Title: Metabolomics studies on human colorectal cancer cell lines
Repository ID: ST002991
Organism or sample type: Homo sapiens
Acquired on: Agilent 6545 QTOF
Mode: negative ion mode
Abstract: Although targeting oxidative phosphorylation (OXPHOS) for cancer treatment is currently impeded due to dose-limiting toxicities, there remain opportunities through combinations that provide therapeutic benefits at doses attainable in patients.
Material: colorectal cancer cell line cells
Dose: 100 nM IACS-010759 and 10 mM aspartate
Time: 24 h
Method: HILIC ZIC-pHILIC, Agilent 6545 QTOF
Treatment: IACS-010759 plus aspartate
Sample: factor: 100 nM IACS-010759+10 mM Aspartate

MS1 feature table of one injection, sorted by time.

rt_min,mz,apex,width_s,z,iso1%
3.92,250.977,3.0e3,4,-,-
3.93,882.517,3.1e3,16,-,-
3.93,202.090,2.3e3,11,-,-
3.94,473.305,6.9e3,5,-,-
3.94,61.007,2.4e3,5,-,-
3.94,183.012,2.1e3,7,-,-
3.95,833.552,6.3e3,7,-,-
3.95,894.942,3.6e3,112,-,-
3.95,335.185,2.7e3,25,-,-
3.95,851.594,2.4e3,7,-,-
3.96,143.107,3.0e3,27,-,-
3.97,61.999,1.0e4,97,-,-
3.97,272.186,3.5e3,22,-,-
3.97,288.164,2.4e3,16,-,-
3.97,343.210,2.1e3,7,-,-
3.98,594.962,6.1e3,113,-,-
3.98,394.997,4.0e3,26,-,-
3.98,265.173,3.4e3,7,-,-
3.98,771.570,3.1e3,19,-,-
3.98,262.146,2.5e3,15,-,-
3.98,409.233,2.3e3,30,-,-
4.00,480.332,3.8e3,4,-,-
4.00,464.313,3.5e3,45,-,-
4.00,881.549,2.8e3,9,-,-
4.00,492.344,2.3e3,42,-,-
4.01,309.191,9.2e3,20,-,-
4.01,270.143,3.6e3,9,-,-
4.01,481.318,2.3e3,9,-,-
4.01,741.530,2.3e3,29,-,-
4.01,329.114,2.2e3,9,-,-
4.02,560.898,4.4e3,12,-,-
4.02,481.310,2.5e3,8,-,-
4.03,582.340,7.1e3,43,-,-
4.03,478.317,4.3e3,33,-,-
4.03,479.297,3.0e3,36,-,-
4.03,66.020,3.0e3,62,-,-
4.03,223.188,2.2e3,4,-,-
4.03,285.134,2.2e3,13,-,-
4.04,291.180,2.2e3,17,-,-
4.06,746.546,7.2e3,28,-,-
4.06,584.355,4.1e3,47,1,46
4.06,500.277,3.8e3,42,-,-
4.08,644.959,5.4e3,124,-,-
4.08,120.053,4.8e3,16,-,-
4.08,380.999,2.4e3,34,-,-
4.09,557.328,2.8e3,39,-,-
4.09,314.196,2.3e3,24,-,-
4.09,849.543,2.3e3,7,-,-
4.10,478.293,8.6e3,42,-,-
4.10,560.899,4.2e3,3,-,-
4.10,994.935,2.2e3,53,-,-
4.11,740.550,2.4e3,5,-,-
4.12,258.171,2.7e3,32,-,-
4.12,583.343,2.6e3,41,-,-
4.12,240.157,2.2e3,5,-,-
4.13,772.526,4.1e3,26,-,-
4.13,339.925,4.0e3,200,-,-
4.13,225.169,2.1e3,22,-,-
4.14,834.617,4.5e3,8,-,-
4.14,898.609,2.3e3,23,-,-
4.15,556.325,8.0e3,40,-,-
4.15,862.590,3.5e3,22,-,-
4.15,452.277,2.7e3,30,-,-
4.15,450.261,2.2e3,18,-,-
4.17,772.572,3.0e3,36,-,-
4.18,245.003,3.4e3,99,-,-
4.18,881.525,2.6e3,18,-,-
4.18,435.251,2.2e3,39,-,-
4.19,480.309,7.3e3,45,-,-
4.19,301.159,2.6e3,25,-,-
4.20,554.309,3.2e3,27,-,-
4.21,560.899,4.7e3,9,-,-
4.21,644.986,2.5e3,7,-,-
4.21,141.924,2.5e3,25,-,-
4.21,197.082,2.2e3,7,-,-
4.23,265.174,2.8e3,16,-,-
4.23,257.159,2.1e3,16,-,-
4.24,257.139,5.1e3,17,-,-
4.24,66.010,4.9e3,116,-,-
4.24,444.995,4.0e3,14,-,-
4.24,223.188,3.3e3,30,-,-
4.24,500.303,2.1e3,7,-,-
4.26,359.170,5.4e3,21,-,-
4.26,436.282,3.9e3,42,-,-
4.26,359.195,3.1e3,12,-,-
4.26,594.988,3.1e3,18,-,-
4.26,225.110,2.2e3,5,-,-
4.26,189.031,2.1e3,16,-,-
4.27,239.159,6.0e3,74,-,-
4.27,315.174,2.3e3,5,-,-
4.28,544.992,3.8e3,10,-,-
4.30,494.969,8.4e3,124,-,-
4.30,544.966,7.5e3,135,-,-
4.31,331.001,2.6e3,10,-,-
4.32,228.178,6.3e3,16,-,-
4.32,120.053,6.0e3,21,-,-
4.32,231.005,5.2e3,28,-,-
4.32,465.307,3.5e3,21,-,-
4.32,94.005,2.6e3,39,-,-
4.33,279.180,3.1e3,13,-,-
4.33,329.115,2.2e3,150,-,-
4.36,444.972,8.7e3,172,-,-
4.36,240.100,5.6e3,14,-,-
4.36,744.952,4.2e3,100,-,-
4.36,313.187,2.7e3,16,-,-
4.36,603.986,2.5e3,11,-,-
4.36,97.066,2.3e3,18,-,-
4.36,245.918,2.2e3,81,-,-
4.37,240.161,2.6e3,28,-,-
4.37,262.144,2.2e3,58,-,-
4.37,241.107,2.2e3,16,-,-
4.37,373.103,2.1e3,17,-,-
4.38,740.527,2.8e3,28,-,-
4.38,92.026,2.5e3,62,-,-
4.38,113.061,2.3e3,59,-,-
4.39,394.997,4.5e3,26,-,-
4.39,225.089,3.1e3,18,-,-
4.39,244.154,2.7e3,18,-,-
4.39,244.178,2.1e3,11,-,-
4.39,225.111,2.0e3,15,-,-
4.40,418.099,4.5e3,18,-,-
4.40,791.543,4.4e3,11,-,-
4.40,99.045,3.3e3,62,-,-
4.40,360.238,3.0e3,14,-,-
4.41,389.078,3.9e3,43,-,-
4.41,175.097,2.8e3,15,-,-
4.41,331.001,2.7e3,3,-,-
4.41,167.107,2.4e3,37,-,-
4.42,315.180,3.7e3,22,-,-
4.42,87.009,2.6e3,52,-,-
4.44,834.617,3.2e3,27,-,-
4.44,315.201,2.2e3,5,-,-
4.45,153.092,2.5e3,30,-,-
4.46,155.087,4.4e3,9,-,-
4.46,344.999,3.8e3,151,-,-
4.46,807.574,3.3e3,7,-,-
4.46,197.082,2.8e3,14,-,-
4.47,155.071,9.4e3,9,-,-
4.47,115.076,4.2e3,5,-,-
4.48,223.170,6.1e3,83,-,-
4.48,199.061,3.2e3,20,-,-
4.48,843.556,3.1e3,16,-,-
4.48,115.090,2.2e3,5,-,-
4.48,199.096,2.0e3,21,-,-
4.49,181.063,2.9e3,10,-,-
4.49,227.092,2.2e3,10,-,-
4.50,129.070,7.2e3,7,-,-
4.50,526.349,4.2e3,5,1,36
4.50,213.076,3.4e3,11,-,-
4.50,243.123,2.7e3,23,-,-
4.50,307.164,2.2e3,45,-,-
4.51,214.162,7.2e3,7,-,-
4.51,241.163,3.3e3,11,-,-
4.51,265.178,2.6e3,9,-,-
4.51,301.127,2.3e3,9,-,-
4.51,344.149,2.2e3,4,-,-
4.51,303.143,2.1e3,17,-,-
4.53,512.333,4.0e3,3,1,40
4.53,259.118,3.9e3,5,-,-
4.53,287.149,3.0e3,16,-,-
4.53,349.200,3.0e3,6,-,-
4.53,301.162,2.9e3,8,-,-
4.53,89.025,2.8e3,70,-,-
4.53,215.092,2.4e3,34,-,-
4.53,536.529,2.3e3,6,-,-
4.53,317.158,2.1e3,4,-,-
4.53,338.244,2.1e3,7,-,-
4.53,201.076,2.1e3,32,-,-
4.53,185.082,2.1e3,29,-,-
4.53,314.169,2.0e3,8,-,-
4.54,694.342,8.5e3,4,1,38
4.54,211.115,4.6e3,37,-,-
4.54,239.092,4.0e3,42,-,-
4.54,351.238,2.8e3,5,-,-
4.54,495.208,2.6e3,3,-,-
4.54,348.180,2.1e3,4,-,-
4.54,245.102,2.1e3,9,-,-
4.54,850.393,2.1e3,4,-,-
4.55,211.097,9.5e3,10,-,-
4.55,351.216,5.0e3,5,-,-
4.55,562.899,2.8e3,4,-,-
4.56,560.899,5.6e3,13,-,-
4.59,842.585,2.8e3,6,-,-
4.59,247.451,2.8e3,5,-,-
4.62,834.580,2.9e3,23,-,-
4.64,444.995,3.1e3,17,-,-
4.65,785.540,3.1e3,76,-,-
4.65,807.561,2.3e3,5,-,-
4.66,247.455,2.9e3,3,-,-
4.67,832.589,2.3e3,28,-,-
4.68,271.139,2.1e3,38,-,-
4.69,603.986,2.8e3,9,-,-
4.69,743.573,2.2e3,5,-,-
4.72,237.096,2.5e3,9,-,-
4.74,325.205,2.6e3,10,-,-
4.75,112.015,4.8e3,83,-,-
4.75,122.912,3.0e3,88,-,-
4.76,311.189,3.3e3,33,-,-
4.77,190.072,2.2e3,6,-,-
4.81,904.551,2.5e3,77,1,56
